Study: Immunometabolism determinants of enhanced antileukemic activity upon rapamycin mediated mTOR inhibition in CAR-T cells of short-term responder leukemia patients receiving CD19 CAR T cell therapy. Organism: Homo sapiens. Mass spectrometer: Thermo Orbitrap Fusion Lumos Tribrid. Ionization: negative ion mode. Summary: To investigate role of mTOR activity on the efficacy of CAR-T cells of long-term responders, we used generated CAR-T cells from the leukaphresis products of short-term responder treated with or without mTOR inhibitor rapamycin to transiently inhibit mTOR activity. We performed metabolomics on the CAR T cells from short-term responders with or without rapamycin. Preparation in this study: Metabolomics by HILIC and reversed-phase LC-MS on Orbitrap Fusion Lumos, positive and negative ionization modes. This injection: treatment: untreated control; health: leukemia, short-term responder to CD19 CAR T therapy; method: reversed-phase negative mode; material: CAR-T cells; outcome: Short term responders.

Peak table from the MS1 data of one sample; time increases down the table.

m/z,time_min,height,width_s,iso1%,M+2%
258.9494,1.72,1.2e5,4,-,-
203.0141,1.72,1.2e5,4,-,-
273.9005,1.72,1.2e5,5,-,-
386.8437,1.72,1.2e5,4,-,-
141.9126,1.72,1.1e5,5,-,-
236.9713,1.72,1.1e5,4,-,-
411.9691,1.72,1.1e5,4,-,-
474.0646,1.72,1.0e5,4,-,-
420.9167,1.72,1.0e5,3,-,-
299.9557,1.72,1.0e5,4,-,-
320.9499,1.72,9.9e4,3,-,-
464.9428,1.72,9.5e4,3,-,-
269.9412,1.72,9.1e4,4,-,-
190.9497,1.72,8.9e4,6,-,-
169.8995,1.72,8.8e4,5,-,-
486.9239,1.72,8.0e4,3,-,-
182.9169,1.72,7.9e4,4,-,-
489.9828,1.72,7.2e4,3,-,-
255.8223,1.73,7.1e5,10,-,-
259.8162,1.73,2.4e5,17,-,-
129.0194,1.73,2.1e5,6,-,-
196.9570,1.73,1.8e5,6,-,-
180.9174,1.73,1.1e5,5,-,-
211.8939,1.73,1.1e5,5,-,-
189.9572,1.73,9.7e4,5,-,-
235.9188,1.73,9.4e4,4,-,-
242.9789,1.73,8.2e4,3,-,-
161.8572,1.73,8.1e4,5,-,-
359.9703,1.75,7.1e5,3,13,-
337.9883,1.75,6.1e5,3,9,-
307.0589,1.75,5.1e5,4,-,-
555.0403,1.75,2.7e5,4,29,-
524.1107,1.75,2.2e5,4,-,-
328.9934,1.75,2.1e5,3,-,-
535.1386,1.75,1.4e5,3,-,-
577.0227,1.75,1.3e5,3,-,-
546.0927,1.75,9.3e4,3,-,-
417.9291,1.75,7.8e4,3,-,-
858.1539,1.75,7.2e4,4,-,-
274.9855,1.76,2.9e5,9,-,-
542.1084,1.76,2.2e5,5,-,-
564.0902,1.76,1.7e5,5,-,-
329.0406,1.76,1.5e5,4,-,-
611.0151,1.76,1.4e5,4,-,-
595.0202,1.76,1.0e5,6,-,-
436.9072,1.76,9.3e4,3,-,-
356.9449,1.76,9.2e4,8,-,-
217.0831,1.76,7.9e4,4,-,-
427.9581,1.76,7.5e4,3,-,-
253.0036,1.77,6.7e5,7,-,-
558.1031,1.77,3.5e5,5,17,-
255.0007,1.77,2.3e5,7,-,-
580.0853,1.77,2.1e5,5,-,-
543.0922,1.77,1.5e5,5,-,-
367.9154,1.77,1.5e5,8,-,-
151.9636,1.77,1.1e5,8,-,-
414.9294,1.77,1.1e5,7,-,-
284.9350,1.77,8.8e4,6,-,-
487.9259,1.77,7.9e4,5,-,-
345.9335,1.78,6.1e5,8,9,-
315.0041,1.78,5.1e5,7,9,-
563.9676,1.78,2.8e5,5,21,-
442.0137,1.78,2.8e5,5,-,-
541.9858,1.78,2.6e5,5,25,-
239.9434,1.78,2.3e5,7,-,-
457.0434,1.78,2.3e5,6,-,-
132.0383,1.78,2.2e5,5,-,-
513.0045,1.78,2.2e5,5,27,-
189.9805,1.78,1.9e5,5,-,-
519.0809,1.78,1.8e5,6,-,-
532.8972,1.78,1.3e5,6,40,-
124.8913,1.78,9.4e4,9,-,-
276.9825,1.78,9.2e4,8,-,-
488.9776,1.78,8.9e4,8,-,-
554.8789,1.78,7.9e4,7,-,-
241.9404,1.78,7.7e4,6,-,-
451.0354,1.78,7.3e4,5,-,-
177.0344,1.79,4.2e5,7,-,-
249.9721,1.79,3.8e5,7,-,-
496.9204,1.79,3.7e5,6,35,-
662.0434,1.79,3.5e5,4,28,12
412.0733,1.79,2.6e5,5,-,-
176.0282,1.79,2.5e5,6,-,-
631.1138,1.79,2.4e5,4,24,-
151.0552,1.79,2.3e5,6,-,-
196.0435,1.79,1.8e5,5,-,-
355.8869,1.79,1.7e5,6,-,-
456.9960,1.79,1.4e5,6,-,-
594.8976,1.79,1.4e5,5,-,-
281.9378,1.79,1.3e5,7,-,-
159.9768,1.79,1.3e5,7,-,-
692.9728,1.79,1.1e5,4,58,-
292.0131,1.79,1.0e5,4,-,-
295.9665,1.79,9.8e4,8,-,-
463.9956,1.79,9.7e4,5,-,-
400.0191,1.79,8.9e4,6,-,-
429.0536,1.79,8.7e4,5,-,-
422.0016,1.79,8.2e4,4,-,-
706.0065,1.79,8.1e4,5,-,-
288.9376,1.79,7.2e4,7,-,-
409.0544,1.80,6.8e5,5,18,-
439.9839,1.80,6.6e5,5,16,-
285.9302,1.80,6.4e5,7,-,-
112.0152,1.80,5.7e5,5,-,-
316.9522,1.80,5.7e5,8,12,13
203.9665,1.80,5.0e5,7,-,-
263.0324,1.80,4.1e5,6,8,-
435.0143,1.80,3.6e5,5,22,-
456.0094,1.80,3.6e5,4,16,-
285.0144,1.80,3.4e5,8,10,-
165.9873,1.80,2.7e5,7,-,-
684.0249,1.80,2.6e5,4,26,-
247.9565,1.80,2.6e5,6,22,-
122.8942,1.80,2.4e5,10,-,-
461.9659,1.80,2.2e5,5,27,-
336.9859,1.80,2.2e5,9,-,-
447.0171,1.80,2.2e5,5,-,-
393.8872,1.80,2.0e5,9,-,-
533.0379,1.80,1.9e5,5,-,-
543.9342,1.80,1.8e5,6,33,33
292.9559,1.80,1.5e5,7,-,-
144.9915,1.80,1.5e5,25,-,-
330.9727,1.80,1.5e5,6,-,-
468.9989,1.80,1.5e5,6,-,-
284.9410,1.80,1.4e5,6,-,-
133.0445,1.80,1.4e5,6,-,-
565.9158,1.80,1.3e5,6,-,-
184.9550,1.80,1.2e5,5,-,-
265.9670,1.80,1.2e5,8,-,-
534.9866,1.80,1.2e5,6,-,-
640.0614,1.80,1.2e5,4,39,-
207.9537,1.80,9.0e4,4,-,-
714.9546,1.80,8.9e4,4,-,-
440.0145,1.80,8.6e4,4,-,-
481.9641,1.80,8.4e4,5,-,-
186.9858,1.80,8.4e4,5,-,-
187.9730,1.80,8.3e4,5,-,-
204.9744,1.80,8.2e4,6,-,-
449.0125,1.80,8.0e4,4,-,-
658.0185,1.80,7.8e4,3,-,-
499.9286,1.80,7.8e4,6,-,-
239.0093,1.80,7.3e4,7,-,-
217.0268,1.81,5.8e5,8,8,-
111.0089,1.81,4.3e5,5,-,-
487.9727,1.81,3.7e5,6,-,-
291.9668,1.81,3.2e5,8,-,-
256.9722,1.81,2.6e5,6,-,-
518.9021,1.81,2.2e5,6,27,-
443.0027,1.81,2.1e5,6,-,-
103.9203,1.81,1.7e5,8,-,-
289.9676,1.81,1.7e5,7,-,-
585.9498,1.81,1.4e5,6,-,-
431.0363,1.81,1.4e5,6,-,-
155.8658,1.81,1.3e5,9,-,-
277.9674,1.81,1.3e5,6,-,-
161.9924,1.81,8.0e4,8,-,-
336.9386,1.81,7.8e4,8,-,-
319.9101,1.82,5.1e5,7,7,60
289.9370,1.82,4.0e5,8,-,-
279.9080,1.82,1.6e5,7,-,-
357.8839,1.82,1.6e5,7,-,-
286.9409,1.82,1.0e5,6,-,-
383.8586,1.82,9.9e4,7,-,-
271.9541,1.82,9.3e4,10,-,-
307.0225,1.82,8.1e4,7,-,-
278.9974,1.82,7.5e4,6,-,-
438.8847,1.83,1.7e5,10,-,-
296.9701,1.83,1.3e5,7,-,-
403.8924,1.83,9.1e4,8,-,-
351.9208,1.83,7.8e4,6,-,-
506.8718,1.83,8.3e4,10,-,-
114.9894,1.85,5.4e5,2,-,-
151.0262,1.85,2.7e5,5,-,-
353.0019,1.85,1.1e5,7,-,-
233.8820,1.85,8.3e4,14,-,-
361.9495,1.87,5.4e5,10,9,-
331.0199,1.87,2.7e5,5,-,-
231.8849,1.88,2.3e5,15,-,-
212.9109,1.89,5.2e5,9,-,-
303.9137,1.89,3.0e5,10,-,-
371.9010,1.89,2.0e5,7,-,-
210.9625,1.89,1.6e5,7,-,-
369.9216,1.89,7.9e4,5,-,-
411.8936,1.90,7.1e5,5,8,-
439.8884,1.90,5.4e5,6,9,-
402.8988,1.90,4.5e5,5,9,9
478.9224,1.90,2.9e5,4,-,-
152.9781,1.90,2.2e5,8,-,-
382.9402,1.90,1.8e5,6,-,-
275.9185,1.90,1.7e5,9,-,-
343.9062,1.90,1.4e5,7,-,-
674.8485,1.90,1.3e5,5,-,-
394.8904,1.90,1.1e5,6,-,-
266.9237,1.90,1.0e5,8,-,-
410.9353,1.90,9.2e4,7,-,-
329.8386,1.90,8.3e4,19,-,-
429.8597,1.91,6.4e5,5,9,32
538.8735,1.91,4.1e5,5,15,10
643.8511,1.91,3.7e5,5,13,-
575.8634,1.91,2.8e5,5,12,-
